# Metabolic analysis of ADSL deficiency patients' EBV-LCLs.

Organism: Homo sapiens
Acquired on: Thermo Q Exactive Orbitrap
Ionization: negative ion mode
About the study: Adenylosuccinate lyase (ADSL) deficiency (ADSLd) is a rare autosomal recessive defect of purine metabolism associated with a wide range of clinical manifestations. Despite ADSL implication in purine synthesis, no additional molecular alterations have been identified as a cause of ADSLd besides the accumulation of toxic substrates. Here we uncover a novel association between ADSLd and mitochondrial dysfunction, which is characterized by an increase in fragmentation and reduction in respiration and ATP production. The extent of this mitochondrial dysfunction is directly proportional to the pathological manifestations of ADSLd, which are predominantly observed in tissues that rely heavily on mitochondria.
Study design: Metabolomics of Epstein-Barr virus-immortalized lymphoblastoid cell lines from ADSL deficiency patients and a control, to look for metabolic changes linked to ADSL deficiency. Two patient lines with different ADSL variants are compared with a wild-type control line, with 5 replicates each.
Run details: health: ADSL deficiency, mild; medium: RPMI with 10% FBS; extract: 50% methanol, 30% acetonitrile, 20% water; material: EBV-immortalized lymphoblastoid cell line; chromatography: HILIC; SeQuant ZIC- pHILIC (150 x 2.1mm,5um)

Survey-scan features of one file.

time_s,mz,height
520,163.113,4.4e4
522,78.919,2.6e5
522,235.954,2.3e5
522,199.007,1.2e5
522,244.906,6.6e4
522,330.862,4.3e4
523,176.817,2.7e5
523,206.950,1.3e5
524,253.087,4.6e4
524,328.880,4.3e4
524,173.118,4.2e4
526,178.815,4.1e5
526,168.050,2.1e5
526,224.763,1.1e5
526,262.908,4.9e4
526,201.113,4.2e4
527,239.077,9.5e4
527,220.767,7.4e4
527,275.054,7.0e4
528,103.999,5.2e5
528,142.051,1.9e5
528,313.931,1.2e5
528,302.073,1.2e5
528,233.924,8.8e4
528,174.962,6.8e4
528,169.051,4.8e4
528,319.004,4.8e4
529,80.012,4.1e5
529,94.993,7.7e4
529,139.040,6.1e4
529,154.051,4.6e4
531,95.980,5.4e5
531,80.965,3.8e5
531,321.002,6.8e4
531,267.160,5.1e4
531,310.878,4.9e4
532,211.001,1.9e5
532,195.906,1.1e5
532,155.947,6.2e4
533,76.970,3.2e5
